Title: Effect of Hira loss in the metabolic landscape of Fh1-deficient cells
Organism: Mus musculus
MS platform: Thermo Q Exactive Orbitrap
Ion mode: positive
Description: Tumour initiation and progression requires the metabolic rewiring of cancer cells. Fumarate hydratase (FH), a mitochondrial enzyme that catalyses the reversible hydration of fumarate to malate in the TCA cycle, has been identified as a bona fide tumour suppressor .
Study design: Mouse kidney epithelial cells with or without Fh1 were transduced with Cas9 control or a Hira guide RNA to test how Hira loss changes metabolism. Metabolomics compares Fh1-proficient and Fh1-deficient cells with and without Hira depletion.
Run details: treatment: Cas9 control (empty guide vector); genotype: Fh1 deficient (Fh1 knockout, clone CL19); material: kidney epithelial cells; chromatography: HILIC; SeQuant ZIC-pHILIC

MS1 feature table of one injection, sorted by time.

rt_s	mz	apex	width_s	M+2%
112	315.158	2.3e6	24	-
112	88.076	1.4e6	7	-
112	287.221	1.0e6	53	-
112	141.066	5.8e5	14	-
112	305.251	5.6e5	42	-
112	327.381	5.2e5	17	-
112	447.690	4.4e5	17	-
112	332.999	4.3e5	48	-
112	215.070	4.2e5	22	-
112	212.075	4.1e5	10	-
112	302.305	4.1e5	22	-
112	275.103	4.0e5	29	-
112	132.065	2.7e5	7	-
112	130.050	2.2e5	20	-
112	646.575	2.1e5	20	-
113	250.051	1.3e6	31	-
113	247.246	5.7e5	28	-
113	270.148	5.3e5	22	-
113	88.112	3.9e5	19	-
113	128.082	2.4e5	23	-
113	212.121	2.3e5	12	-
114	262.165	3.0e5	13	-
114	447.160	2.9e5	12	-
115	446.167	5.3e5	20	-
115	200.173	1.9e5	16	-
116	511.377	4.1e5	36	-
116	842.661	2.2e5	35	-
117	236.073	4.3e5	21	-
117	461.138	2.5e5	19	-
119	326.377	1.9e6	20	-
119	219.097	1.0e6	21	-
119	98.984	3.9e5	16	-
119	275.258	3.0e5	96	-
119	130.159	2.6e5	5	-
121	376.059	2.0e5	48	-
122	220.182	2.1e5	37	-
123	79.021	2.1e6	48	-
123	332.331	4.2e5	20	-
124	84.620	2.7e5	15	-
124	396.216	2.1e5	16	-
124	212.118	1.9e5	17	-
128	304.299	3.2e5	22	-
128	208.133	2.3e5	35	-
140	276.196	5.8e5	35	-
140	140.082	4.2e5	8	-
141	332.185	4.4e5	86	-
141	298.274	4.3e5	19	-
142	250.988	2.8e5	63	-
144	214.086	2.8e5	13	-
144	394.352	1.9e5	49	-
145	218.211	5.7e5	14	-
145	205.108	2.4e5	25	-
148	130.086	1.1e6	9	-
148	272.258	4.3e5	13	-
148	237.169	2.2e5	30	-
149	243.149	2.5e5	34	-
150	428.275	2.1e6	33	-
150	207.124	1.6e6	21	-
150	215.070	1.5e6	8	-
150	288.144	1.0e6	14	-
150	273.167	8.1e5	9	-
150	414.259	8.0e5	23	-
150	82.053	7.7e5	137	-
150	195.123	7.3e5	21	-
150	701.558	6.1e5	18	-
150	286.201	4.4e5	77	-
150	271.165	4.2e5	43	-
150	684.202	4.2e5	20	-
150	229.141	4.0e5	6	-
150	215.125	3.7e5	8	-
150	388.254	3.1e5	25	-
150	685.202	3.1e5	36	-
150	235.154	3.1e5	34	-
150	300.201	3.0e5	27	-
150	151.087	3.0e5	27	-
150	331.201	3.0e5	68	-
150	302.159	3.0e5	15	-
150	289.139	2.6e5	77	-
150	272.149	2.6e5	12	-
150	191.093	2.3e5	21	-
150	686.201	2.3e5	32	-
150	228.196	2.3e5	37	-
150	388.226	2.1e5	21	-
151	365.206	9.3e5	51	-
151	285.180	7.3e5	23	-
151	336.180	7.2e5	21	-
151	316.175	4.7e5	14	-
151	156.138	4.3e5	46	-
151	224.185	2.9e5	30	-
151	358.233	2.8e5	14	-
151	785.652	2.6e5	11	-
151	308.196	2.4e5	29	-
151	251.175	2.3e5	20	-
151	432.280	2.3e5	22	-
151	104.107	2.2e5	9	-
151	438.378	2.1e5	32	-
151	249.134	1.9e5	16	-
152	536.165	1.7e6	12	26
152	86.096	1.0e6	10	-
152	610.183	8.0e5	14	41
